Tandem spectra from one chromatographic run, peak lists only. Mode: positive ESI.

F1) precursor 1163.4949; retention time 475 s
102.093/16, 204.086/16, 689.207/16, 817.306/16, 904.310/14, 909.702/14, 915.420/14, 916.934/16, 926.298/14, 1037.506/16, 1047.133/16, 1047.378/100, 1047.515/16, 1047.751/16, 1047.860/16, 1076.387/16, 1115.318/16, 1145.436/16

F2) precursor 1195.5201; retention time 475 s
520.216/25, 598.198/25, 858.365/25, 975.394/25, 1005.399/50, 1032.907/25, 1047.415/25, 1047.742/25, 1154.944/25, 1163.034/25, 1163.489/100, 1163.643/25, 1163.786/25, 1163.940/25, 1173.307/25, 1177.359/25, 1177.499/50, 1178.372/25

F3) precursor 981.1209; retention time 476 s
204.094/4, 243.132/4, 347.156/4, 389.183/4, 406.173/4, 462.161/4, 503.087/4, 601.723/9, 649.263/4, 661.722/4, 675.015/4, 684.357/4, 705.184/100, 705.359/9, 753.276/4, 906.225/4, 908.138/4, 981.130/13

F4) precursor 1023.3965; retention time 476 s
184.073/16, 185.841/16, 187.102/16, 204.090/32, 244.141/16, 357.102/16, 366.129/16, 369.149/16, 407.162/32, 553.204/100, 569.213/16, 612.185/16, 658.263/32, 980.874/32, 981.125/32, 981.248/48, 981.389/48, 1023.409/64

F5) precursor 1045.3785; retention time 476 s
204.092/25, 364.126/25, 416.157/25, 486.229/50, 548.198/25, 553.218/25, 586.277/25, 621.189/25, 625.191/25, 630.237/25, 683.967/25, 706.319/25, 867.269/25, 877.308/25, 965.378/50, 1019.484/50, 1023.418/100, 1023.935/50

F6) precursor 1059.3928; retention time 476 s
188.089/25, 204.094/25, 556.243/25, 689.203/25, 793.312/25, 909.350/25, 958.853/25, 980.782/25, 980.993/25, 981.112/50, 981.587/25, 986.105/25, 999.353/25, 1023.153/25, 1023.485/25, 1023.814/50, 1045.383/100, 1050.961/50

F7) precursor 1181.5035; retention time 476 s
204.082/25, 391.101/25, 398.133/25, 542.083/25, 663.259/25, 689.192/25, 806.355/25, 899.276/25, 980.843/25, 981.028/25, 981.363/25, 987.801/25, 991.403/50, 1005.421/25, 1023.139/25, 1059.369/100, 1059.474/50, 1163.456/100

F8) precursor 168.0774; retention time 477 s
45.040/25, 55.057/11, 56.055/11, 57.051/11, 58.071/37, 59.079/25, 60.084/25, 62.967/11, 80.976/78, 89.067/12, 90.996/25, 94.069/12, 98.990/25, 104.050/12, 107.063/12, 109.010/100, 123.065/12, 150.069/95

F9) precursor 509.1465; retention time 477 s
70.074/25, 129.102/25, 145.047/25, 160.117/25, 163.053/25, 169.064/25, 175.113/25, 203.059/25, 236.032/75, 310.171/25, 312.145/25, 328.165/25, 358.112/25, 379.086/25, 380.094/100, 473.192/25, 491.078/25, 504.226/50

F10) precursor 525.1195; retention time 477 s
74.061/16, 128.044/16, 179.063/16, 202.065/32, 231.140/16, 235.996/16, 281.134/16, 328.119/16, 333.151/16, 350.155/16, 365.151/16, 380.075/16, 490.048/16, 507.149/32, 508.124/16, 508.301/16, 509.148/100, 525.116/98

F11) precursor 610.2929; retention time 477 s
102.090/5, 147.075/10, 155.072/5, 156.076/5, 179.055/5, 204.082/5, 213.127/5, 221.093/21, 281.049/26, 328.173/5, 334.129/5, 355.068/100, 400.990/10, 415.045/10, 489.056/10, 525.100/10, 567.264/10, 610.299/10

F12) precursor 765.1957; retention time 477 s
70.068/10, 159.029/5, 168.071/5, 169.096/5, 186.088/5, 188.099/5, 204.086/20, 205.033/5, 222.101/5, 257.028/5, 275.128/5, 317.055/5, 373.156/5, 391.170/10, 483.099/10, 571.237/10, 585.124/38, 690.211/100

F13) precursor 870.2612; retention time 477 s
70.067/100, 130.086/33, 173.044/33, 186.075/33, 204.102/33, 218.067/33, 286.054/33, 317.145/33, 319.112/33, 366.123/33, 391.170/33, 408.177/33, 424.141/33, 427.096/33, 585.131/67, 624.226/67, 759.286/67, 765.358/100

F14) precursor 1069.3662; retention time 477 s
204.090/100, 286.106/50, 397.135/50, 417.178/50, 453.166/100, 489.199/50, 490.204/50, 515.171/50, 664.294/100, 673.198/100, 677.222/50, 741.303/50, 764.985/50, 807.845/50, 839.323/50, 869.857/50, 870.036/50, 870.334/100

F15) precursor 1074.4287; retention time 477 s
211.116/50, 519.249/50, 544.182/50, 555.186/50, 666.001/50, 673.209/50, 804.274/50, 810.743/50, 870.069/50, 870.363/50, 870.715/50, 907.914/50, 1056.444/50, 1057.380/50, 1068.982/50, 1069.152/50, 1069.354/100, 1069.465/100

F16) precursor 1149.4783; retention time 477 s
204.082/9, 229.121/9, 402.164/9, 430.180/9, 431.162/9, 610.091/9, 664.251/9, 870.031/9, 870.736/9, 917.223/9, 971.347/9, 1062.349/9, 1069.203/9, 1069.364/9, 1073.623/9, 1074.010/9, 1074.475/19, 1149.464/100

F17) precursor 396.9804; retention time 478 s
61.014/43, 84.082/50, 112.113/100, 114.060/50, 138.064/43, 144.106/50, 156.041/43, 168.086/43, 175.128/43, 179.063/43, 225.135/43, 227.043/43, 267.182/50, 268.122/50, 310.169/50, 322.230/100, 340.252/100, 379.207/50

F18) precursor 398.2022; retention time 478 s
60.083/3, 81.035/3, 85.031/1, 97.029/1, 99.043/1, 109.031/3, 113.064/1, 127.039/1, 141.057/1, 159.068/1, 177.075/1, 398.200/100

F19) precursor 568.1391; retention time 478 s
60.086/1, 81.034/2, 85.035/1, 97.033/1, 109.031/2, 127.046/1, 141.057/1, 159.066/1, 173.091/3, 177.077/1, 202.067/1, 237.128/1, 243.086/1, 398.194/100, 419.204/2, 421.091/1, 550.102/1

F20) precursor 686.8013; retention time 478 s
100.115/33, 102.091/33, 138.053/33, 186.075/33, 204.082/100, 300.032/67, 326.101/33, 327.122/67, 328.122/33, 332.128/33, 341.087/33, 342.014/33, 362.029/33, 369.136/33, 385.171/33, 430.101/67, 432.082/67, 568.248/67

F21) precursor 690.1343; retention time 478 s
60.049/33, 113.027/67, 141.022/67, 159.029/67, 184.069/100, 187.021/33, 204.082/33, 271.047/33, 300.039/33, 302.997/33, 333.038/33, 348.120/33, 414.167/33, 520.204/33, 528.228/33, 558.230/33, 572.194/33, 573.203/33

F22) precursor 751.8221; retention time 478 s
172.059/11, 186.046/11, 188.083/23, 189.094/11, 190.066/11, 191.071/11, 204.096/11, 377.152/23, 513.234/11, 534.256/23, 572.157/11, 581.232/11, 603.237/11, 612.265/11, 623.194/11, 689.834/23, 690.207/100, 742.271/23

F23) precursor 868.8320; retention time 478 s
170.081/33, 176.061/33, 188.099/33, 204.086/67, 211.109/33, 229.110/100, 259.089/67, 299.132/33, 317.147/33, 364.123/33, 417.192/33, 479.224/33, 487.200/33, 504.213/33, 534.252/33, 592.230/33, 751.789/67, 752.316/100

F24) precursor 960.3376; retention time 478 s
97.031/33, 120.066/33, 126.053/33, 130.086/33, 204.086/67, 273.110/33, 317.132/33, 325.100/67, 366.145/33, 421.128/33, 449.163/33, 455.158/33, 457.150/67, 487.181/33, 573.274/33, 851.385/67, 869.087/67, 869.401/100

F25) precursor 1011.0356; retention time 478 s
186.073/50, 188.085/50, 201.128/50, 204.092/50, 229.125/50, 391.165/50, 479.218/50, 690.321/50, 709.317/50, 808.276/50, 808.436/50, 824.755/50, 845.413/50, 868.718/50, 868.937/50, 869.062/100, 960.250/100, 960.420/100

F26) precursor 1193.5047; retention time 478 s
204.098/20, 480.160/20, 707.283/20, 752.066/20, 858.332/20, 869.107/20, 960.363/20, 960.520/20, 960.734/20, 960.851/20, 984.438/20, 1009.757/20, 1010.481/20, 1010.923/60, 1011.160/20, 1011.312/100, 1011.459/40, 1011.611/20

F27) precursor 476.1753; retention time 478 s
84.083/67, 89.059/33, 133.089/33, 177.107/33, 182.084/100, 202.069/33, 225.070/33, 249.146/67, 270.113/29, 274.138/29, 278.093/29, 281.044/33, 286.173/33, 290.051/29, 295.111/33, 330.069/67, 386.120/33, 458.073/33

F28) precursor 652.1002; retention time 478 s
70.070/50, 87.046/50, 102.054/50, 173.089/50, 185.075/50, 232.079/50, 241.070/50, 259.101/50, 276.121/50, 407.167/50, 435.137/43, 458.037/50, 499.155/50, 517.185/50, 535.259/100, 599.030/50, 643.268/50, 652.101/50

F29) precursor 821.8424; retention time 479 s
70.052/50, 84.051/50, 111.044/50, 185.077/50, 187.107/50, 204.096/50, 309.113/50, 375.159/50, 407.139/50, 467.116/50, 480.212/50, 566.266/43, 568.301/43, 637.262/50, 651.821/100, 652.248/50, 712.157/50, 821.848/100

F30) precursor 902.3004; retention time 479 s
186.076/21, 189.116/10, 204.084/10, 222.095/21, 229.115/10, 360.079/10, 366.142/21, 418.108/100, 430.197/10, 534.200/10, 540.222/10, 579.092/10, 610.298/10, 621.188/21, 813.293/21, 821.900/21, 822.230/21, 902.299/51

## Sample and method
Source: Haliotis discus hannai
Mass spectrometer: ABI Sciex 5600 TripleTOF
Treatment: 31 °C acute heat for 3 hours
Acclimation: 30 °C for 62 days
Material: hepatopancreas
Method: positive ion mode, HILIC
Sample: chromatography: HILIC; Acquity UPLC BEH Amide (100 x 2.1mm, 1.7µm); heat exposure: group H exposure to 31°C for 3hours
Dataset: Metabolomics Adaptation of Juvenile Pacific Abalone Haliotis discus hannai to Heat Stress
